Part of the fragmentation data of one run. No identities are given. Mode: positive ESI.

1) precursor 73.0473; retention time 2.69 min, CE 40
{"mz_values": [55.0185, 55.0548, 56.0499, 56.0578, 57.0338, 61.0108, 62.0243, 62.9900, 71.0295, 71.5303, 73.0473], "intensity_values": [0.050, 0.645, 0.095, 0.054, 0.047, 0.248, 0.406, 0.074, 0.988, 0.123, 1.000]}

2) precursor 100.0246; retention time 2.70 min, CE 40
{"mz_values": [55.0549, 56.0498, 58.0294, 58.9540, 59.0494, 72.0814, 75.0232, 82.0142, 100.0248], "intensity_values": [0.729, 0.219, 0.395, 0.615, 0.235, 0.269, 0.244, 0.820, 1.000]}

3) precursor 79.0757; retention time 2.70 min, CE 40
{"mz_values": [53.0025, 53.0391, 56.9654, 60.9873, 61.0112, 63.9982, 77.0391], "intensity_values": [0.237, 1.000, 0.125, 0.081, 0.137, 0.302, 0.118]}

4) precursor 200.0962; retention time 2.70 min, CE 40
{"mz_values": [118.0651, 119.0727, 154.0414, 155.0447], "intensity_values": [0.115, 0.117, 1.000, 0.059]}

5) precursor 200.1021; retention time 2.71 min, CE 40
{"mz_values": [118.0651, 119.0727, 154.0414, 155.0447], "intensity_values": [0.128, 0.128, 1.000, 0.065]}

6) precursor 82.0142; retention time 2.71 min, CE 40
{"mz_values": [55.0547, 62.0243, 71.0295, 82.0141], "intensity_values": [0.182, 0.413, 1.000, 0.101]}

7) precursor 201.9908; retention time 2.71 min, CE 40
{"mz_values": [118.0650, 119.0726, 155.0450, 156.0384, 157.0417], "intensity_values": [0.121, 0.128, 0.047, 1.000, 0.067]}

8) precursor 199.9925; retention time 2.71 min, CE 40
{"mz_values": [118.0651, 119.0728, 154.0414, 155.0447], "intensity_values": [0.115, 0.117, 1.000, 0.061]}

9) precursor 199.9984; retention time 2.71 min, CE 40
{"mz_values": [118.0650, 119.0727, 154.0414, 155.0447], "intensity_values": [0.128, 0.130, 1.000, 0.052]}

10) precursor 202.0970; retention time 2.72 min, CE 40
{"mz_values": [118.0651, 119.0727, 156.0384, 157.0418], "intensity_values": [0.127, 0.129, 1.000, 0.075]}

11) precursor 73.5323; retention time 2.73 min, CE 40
{"mz_values": [55.0547, 56.0498, 56.0580, 57.0342, 61.0107, 62.0242, 62.5253, 62.9909, 71.0296, 71.5301, 72.0286], "intensity_values": [0.529, 0.093, 0.061, 0.065, 0.189, 0.446, 0.074, 0.047, 1.000, 0.177, 0.082]}

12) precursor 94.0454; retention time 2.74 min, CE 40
{"mz_values": [62.0244, 63.0228, 67.0548, 71.0296, 72.0281, 80.0348, 82.0141], "intensity_values": [0.393, 0.042, 0.044, 1.000, 0.119, 0.050, 0.069]}

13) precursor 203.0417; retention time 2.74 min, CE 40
{"mz_values": [119.0689, 120.0763, 156.0385, 157.0418], "intensity_values": [0.121, 0.116, 0.184, 1.000]}

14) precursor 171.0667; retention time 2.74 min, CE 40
{"mz_values": [68.9825, 69.9835, 70.9800, 83.0148, 86.9933, 87.9941, 88.9906, 105.0030, 106.0044, 107.0008, 111.0099, 124.1060, 125.1121, 126.1156, 129.0203, 130.0169, 148.0518, 171.0641], "intensity_values": [0.080, 0.176, 0.168, 0.052, 0.110, 0.251, 0.253, 0.080, 0.206, 0.186, 0.056, 0.183, 1.000, 0.066, 0.156, 0.130, 0.059, 0.079]}

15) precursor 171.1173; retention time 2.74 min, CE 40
{"mz_values": [68.9826, 69.9834, 70.9802, 83.0147, 86.9932, 87.9939, 88.9904, 101.0252, 105.0034, 106.0046, 107.0008, 111.0105, 112.0057, 124.1059, 125.1121, 126.1146, 129.0202, 130.0169], "intensity_values": [0.085, 0.184, 0.165, 0.049, 0.103, 0.247, 0.262, 0.042, 0.077, 0.213, 0.200, 0.057, 0.052, 0.172, 1.000, 0.076, 0.153, 0.130]}

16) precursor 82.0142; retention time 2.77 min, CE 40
{"mz_values": [55.0548, 62.0243, 71.0295, 82.0141], "intensity_values": [0.148, 0.466, 1.000, 0.118]}

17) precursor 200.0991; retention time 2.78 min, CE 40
{"mz_values": [118.0651, 119.0728, 154.0415, 155.0447], "intensity_values": [0.110, 0.112, 1.000, 0.076]}

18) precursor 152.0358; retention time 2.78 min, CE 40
{"mz_values": [68.9824, 69.9834, 70.9800, 82.0144, 83.0150, 84.0116, 87.9937, 88.9904, 100.0246, 101.0258, 102.0219, 106.0040, 110.0347, 111.0101, 112.0061, 128.0189, 129.0204, 130.0166], "intensity_values": [0.144, 0.442, 0.418, 0.121, 0.432, 0.385, 0.227, 0.197, 0.106, 0.374, 0.353, 0.104, 0.142, 0.375, 0.326, 0.153, 1.000, 0.799]}

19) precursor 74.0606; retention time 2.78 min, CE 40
{"mz_values": [56.0500, 56.9655, 57.0341, 62.0243, 62.5251, 63.0234, 71.0296, 71.5303, 72.0285, 74.0604], "intensity_values": [0.039, 0.017, 0.051, 0.170, 0.028, 0.021, 0.393, 0.069, 0.040, 1.000]}

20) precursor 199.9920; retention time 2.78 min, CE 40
{"mz_values": [118.0651, 119.0728, 154.0415, 155.0448], "intensity_values": [0.119, 0.123, 1.000, 0.074]}

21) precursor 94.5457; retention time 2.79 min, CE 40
{"mz_values": [62.0243, 63.0230, 67.0547, 71.0296, 72.0282, 82.0142], "intensity_values": [0.448, 0.084, 0.041, 1.000, 0.188, 0.077]}

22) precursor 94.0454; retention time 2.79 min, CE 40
{"mz_values": [62.0243, 63.0230, 71.0296, 72.0283, 82.0142], "intensity_values": [0.419, 0.063, 1.000, 0.143, 0.076]}

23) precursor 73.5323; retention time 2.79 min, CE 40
{"mz_values": [55.0548, 56.0499, 56.0580, 61.0111, 62.0244, 62.5251, 62.9902, 71.0296, 71.5301, 72.0281], "intensity_values": [0.454, 0.097, 0.053, 0.156, 0.386, 0.068, 0.046, 1.000, 0.122, 0.120]}

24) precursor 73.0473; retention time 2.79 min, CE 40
{"mz_values": [55.0548, 56.0502, 57.0340, 61.0111, 62.0243, 62.5249, 71.0295, 71.5302, 73.0472], "intensity_values": [0.563, 0.065, 0.044, 0.138, 0.423, 0.053, 1.000, 0.159, 0.754]}

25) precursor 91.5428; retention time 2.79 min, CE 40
{"mz_values": [56.9654, 65.0390, 71.0294, 72.9374, 73.0472, 82.0141], "intensity_values": [0.100, 0.637, 0.192, 0.083, 1.000, 0.150]}

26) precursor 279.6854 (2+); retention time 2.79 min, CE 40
{"mz_values": [57.0705, 58.0656, 70.0655, 84.0814, 120.0807, 149.0231, 150.0268, 166.0864, 175.0868, 183.1496, 206.1526, 279.6855, 306.2165], "intensity_values": [0.095, 0.066, 0.063, 0.060, 0.262, 1.000, 0.068, 0.135, 0.042, 0.053, 0.125, 0.413, 0.046]}

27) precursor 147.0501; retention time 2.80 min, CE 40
{"mz_values": [54.9336, 68.9828, 84.0812, 86.9930, 88.9903, 91.0548, 105.0044, 119.0509, 119.0684, 119.0858, 123.0158], "intensity_values": [0.252, 0.380, 0.338, 0.717, 0.261, 0.512, 0.404, 0.341, 1.000, 0.333, 0.255]}

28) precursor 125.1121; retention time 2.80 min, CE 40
{"mz_values": [84.0118, 84.9600, 97.0959, 98.1020, 102.0218, 102.9708, 105.0678, 106.0728, 107.0646, 107.0786, 108.0450, 108.0850, 125.1122], "intensity_values": [0.035, 0.395, 0.036, 0.036, 0.050, 0.038, 0.029, 0.161, 0.026, 0.152, 0.033, 0.026, 1.000]}

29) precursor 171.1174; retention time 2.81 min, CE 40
{"mz_values": [68.9826, 69.9834, 70.9801, 86.9930, 87.9939, 88.9904, 105.0029, 106.0045, 107.0009, 111.0102, 112.0063, 124.1059, 125.1120, 126.1147, 129.0205, 130.0170, 148.0507, 149.0471], "intensity_values": [0.105, 0.241, 0.206, 0.148, 0.338, 0.323, 0.109, 0.266, 0.260, 0.073, 0.074, 0.202, 1.000, 0.072, 0.183, 0.184, 0.076, 0.075]}

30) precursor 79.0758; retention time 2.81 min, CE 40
{"mz_values": [51.0234, 53.0028, 53.0391, 56.9654, 61.0112, 63.9982, 66.2816, 77.0390], "intensity_values": [0.139, 0.187, 1.000, 0.184, 0.200, 0.310, 0.059, 0.175]}

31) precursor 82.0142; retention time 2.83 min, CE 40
{"mz_values": [55.0548, 62.0243, 71.0295, 82.0141], "intensity_values": [0.137, 0.500, 1.000, 0.125]}

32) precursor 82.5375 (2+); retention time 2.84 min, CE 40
{"mz_values": [55.0547, 62.0243, 62.5250, 63.0230, 71.0295, 71.5301, 72.0282, 100.0245], "intensity_values": [0.181, 0.484, 0.084, 0.061, 1.000, 0.185, 0.138, 0.105]}

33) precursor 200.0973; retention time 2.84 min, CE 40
{"mz_values": [118.0651, 119.0727, 154.0415, 155.0447], "intensity_values": [0.122, 0.122, 1.000, 0.082]}

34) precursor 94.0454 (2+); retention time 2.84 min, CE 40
{"mz_values": [62.0243, 62.5251, 63.0229, 71.0296, 71.5302, 72.0283, 80.0347, 82.0142, 100.0244], "intensity_values": [0.470, 0.076, 0.050, 1.000, 0.194, 0.137, 0.041, 0.074, 0.057]}

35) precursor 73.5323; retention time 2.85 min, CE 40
{"mz_values": [55.0549, 56.0501, 56.0582, 61.0110, 62.0243, 62.5250, 62.9905, 71.0296, 71.5302, 72.0287], "intensity_values": [0.369, 0.070, 0.057, 0.127, 0.427, 0.078, 0.040, 1.000, 0.134, 0.089]}

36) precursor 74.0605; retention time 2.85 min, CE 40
{"mz_values": [56.0501, 57.0341, 62.0244, 62.5252, 71.0295, 71.5302, 72.0281, 74.0605], "intensity_values": [0.037, 0.048, 0.175, 0.036, 0.467, 0.091, 0.070, 1.000]}

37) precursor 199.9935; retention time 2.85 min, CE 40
{"mz_values": [118.0650, 119.0727, 154.0414, 155.0447], "intensity_values": [0.120, 0.120, 1.000, 0.073]}

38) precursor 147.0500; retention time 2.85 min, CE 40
{"mz_values": [68.9824, 84.0805, 86.9929, 91.0546, 105.0030, 105.0705, 119.0497, 119.0674], "intensity_values": [0.951, 0.538, 0.999, 0.736, 0.944, 0.612, 0.647, 1.000]}

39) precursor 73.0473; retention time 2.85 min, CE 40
{"mz_values": [55.0548, 56.0499, 56.0581, 61.0110, 62.0244, 62.5249, 62.9902, 71.0296, 71.5305, 73.0473], "intensity_values": [0.408, 0.063, 0.041, 0.135, 0.401, 0.050, 0.053, 1.000, 0.140, 0.694]}

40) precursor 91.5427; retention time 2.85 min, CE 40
{"mz_values": [56.9655, 62.0242, 65.0391, 71.0297, 72.0285, 72.9375, 73.0473, 74.0463, 82.0141], "intensity_values": [0.088, 0.058, 0.424, 0.143, 0.053, 0.117, 1.000, 0.056, 0.190]}

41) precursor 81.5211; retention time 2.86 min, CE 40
{"mz_values": [62.0243, 71.0296, 79.0547], "intensity_values": [0.460, 1.000, 0.105]}

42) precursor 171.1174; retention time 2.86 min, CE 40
{"mz_values": [68.9825, 69.9833, 70.9801, 84.0115, 86.9931, 87.9939, 88.9904, 105.0034, 106.0045, 107.0007, 111.0102, 112.0059, 124.1056, 125.1121, 129.0205, 130.0170, 148.0521, 149.0474], "intensity_values": [0.117, 0.279, 0.249, 0.093, 0.174, 0.399, 0.388, 0.135, 0.316, 0.292, 0.098, 0.091, 0.186, 1.000, 0.243, 0.216, 0.113, 0.075]}

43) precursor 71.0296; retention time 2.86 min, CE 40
{"mz_values": [53.0029, 53.0394, 55.0548, 57.0579, 62.0244, 63.0232, 71.0296], "intensity_values": [0.071, 0.057, 1.000, 0.264, 0.337, 0.045, 0.852]}

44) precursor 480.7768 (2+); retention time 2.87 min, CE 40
{"mz_values": [70.0653, 72.0811, 74.0606, 84.0443, 84.0812, 85.0839, 86.0968, 101.0712, 112.0874, 120.0799, 129.1022, 253.1655, 399.2273, 471.7732, 472.2603, 480.7765, 513.2819, 727.4102], "intensity_values": [0.379, 0.113, 0.080, 0.169, 0.704, 0.063, 0.396, 0.072, 0.115, 0.090, 0.650, 0.094, 0.102, 0.077, 0.093, 1.000, 0.067, 0.086]}

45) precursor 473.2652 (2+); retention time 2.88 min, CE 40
{"mz_values": [69.0706, 70.0659, 72.0812, 84.0811, 86.0967, 87.1001, 129.1021, 148.0606, 185.1642, 186.1237, 213.1590, 283.1392, 382.2096, 400.2272, 499.2846, 733.3802], "intensity_values": [0.087, 0.097, 0.296, 0.277, 1.000, 0.051, 0.436, 0.042, 0.443, 0.065, 0.196, 0.082, 0.059, 0.098, 0.067, 0.130]}

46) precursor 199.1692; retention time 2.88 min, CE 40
{"mz_values": [118.0651, 119.0729, 154.0415], "intensity_values": [0.121, 0.119, 1.000]}

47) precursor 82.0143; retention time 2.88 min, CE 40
{"mz_values": [55.0548, 62.0243, 71.0295, 82.0141], "intensity_values": [0.131, 0.480, 1.000, 0.127]}

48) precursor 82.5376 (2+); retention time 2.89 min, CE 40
{"mz_values": [55.0548, 62.0243, 62.5250, 63.0230, 71.0295, 71.5302, 72.0282, 100.0245], "intensity_values": [0.183, 0.498, 0.081, 0.060, 1.000, 0.182, 0.121, 0.102]}

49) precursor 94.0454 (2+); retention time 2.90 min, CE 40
{"mz_values": [62.0243, 62.5249, 63.0230, 71.0295, 71.5302, 72.0283, 82.0141, 100.0244], "intensity_values": [0.418, 0.079, 0.053, 1.000, 0.178, 0.148, 0.067, 0.069]}

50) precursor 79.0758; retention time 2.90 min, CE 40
{"mz_values": [51.0235, 53.0027, 53.0392, 56.9655, 61.0115, 63.9980, 77.0389], "intensity_values": [0.101, 0.205, 1.000, 0.174, 0.166, 0.369, 0.219]}

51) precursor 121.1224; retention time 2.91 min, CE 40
{"mz_values": [65.0392, 79.0547, 91.0546, 93.0704, 103.0523, 104.0576], "intensity_values": [0.413, 0.282, 0.346, 0.574, 0.275, 1.000]}

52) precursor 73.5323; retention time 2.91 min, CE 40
{"mz_values": [55.0547, 56.0500, 61.0109, 62.0242, 62.5250, 63.0231, 71.0295, 71.5303, 72.0281], "intensity_values": [0.349, 0.083, 0.125, 0.416, 0.074, 0.042, 1.000, 0.143, 0.101]}

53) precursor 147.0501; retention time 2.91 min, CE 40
{"mz_values": [68.9825, 86.9933, 91.0543, 105.0032, 119.0510, 119.0675, 119.0849, 128.9669], "intensity_values": [0.897, 1.000, 0.671, 0.835, 0.455, 0.702, 0.562, 0.336]}

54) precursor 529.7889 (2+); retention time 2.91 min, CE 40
{"mz_values": [84.0447, 84.0812, 86.0969, 101.0715, 102.0555, 129.1022, 130.0499, 147.0765, 183.1505, 211.1445, 241.0828, 258.1062, 276.1191, 473.2465, 473.7425, 521.2778, 529.7894, 912.4879], "intensity_values": [0.798, 0.540, 1.000, 0.110, 0.162, 0.463, 0.694, 0.719, 0.145, 0.138, 0.118, 0.240, 0.100, 0.664, 0.284, 0.128, 0.760, 0.113]}

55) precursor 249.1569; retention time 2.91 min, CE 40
{"mz_values": [70.0647, 117.0702, 118.0770, 133.0640, 137.0444, 150.0667, 160.1236, 161.0639, 161.0955, 161.1264, 162.0983, 176.1180, 249.1559], "intensity_values": [0.024, 0.024, 0.065, 0.068, 0.028, 0.047, 0.041, 0.024, 0.495, 0.020, 0.038, 0.071, 1.000]}

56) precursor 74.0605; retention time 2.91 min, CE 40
{"mz_values": [56.0500, 57.0341, 62.0243, 62.5250, 63.0232, 71.0295, 71.5302, 72.0281, 74.0604], "intensity_values": [0.037, 0.046, 0.191, 0.041, 0.030, 0.504, 0.087, 0.087, 1.000]}

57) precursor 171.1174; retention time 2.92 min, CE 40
{"mz_values": [68.9826, 69.9833, 70.9800, 83.0153, 86.9929, 87.9939, 88.9903, 105.0034, 106.0043, 107.0008, 111.0097, 112.0061, 124.1061, 125.1120, 129.0206, 130.0168, 148.0515, 149.0486], "intensity_values": [0.159, 0.312, 0.259, 0.081, 0.193, 0.448, 0.428, 0.152, 0.360, 0.335, 0.104, 0.098, 0.152, 1.000, 0.247, 0.241, 0.117, 0.092]}

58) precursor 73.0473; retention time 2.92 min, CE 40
{"mz_values": [55.0548, 56.0501, 56.0583, 61.0109, 62.0243, 62.9904, 71.0296, 71.5305, 73.0473], "intensity_values": [0.378, 0.053, 0.044, 0.123, 0.437, 0.052, 1.000, 0.136, 0.561]}

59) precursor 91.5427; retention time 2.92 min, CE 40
{"mz_values": [56.9652, 65.0391, 71.0297, 72.9372, 73.0472, 74.0470, 82.0141, 84.0114], "intensity_values": [0.105, 0.342, 0.138, 0.108, 1.000, 0.054, 0.220, 0.046]}

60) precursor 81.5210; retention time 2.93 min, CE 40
{"mz_values": [62.0243, 71.0295, 79.0546], "intensity_values": [0.489, 1.000, 0.120]}

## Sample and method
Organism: Homo sapiens
Mass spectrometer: Thermo Q Exactive HF-X Orbitrap
Study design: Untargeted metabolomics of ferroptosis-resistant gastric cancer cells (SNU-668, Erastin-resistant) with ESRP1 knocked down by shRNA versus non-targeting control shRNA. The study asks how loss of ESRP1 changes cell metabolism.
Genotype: non-targeting control shRNA
Method: positive ion mode
Strain: SNU-668 Erastin-resistant
Material: gastric cancer cells
Sample: chromatography: Reversed phase; ACQUITY UPLC HSS T3 (100 x 2.1 mm, 1.8 µm)
Data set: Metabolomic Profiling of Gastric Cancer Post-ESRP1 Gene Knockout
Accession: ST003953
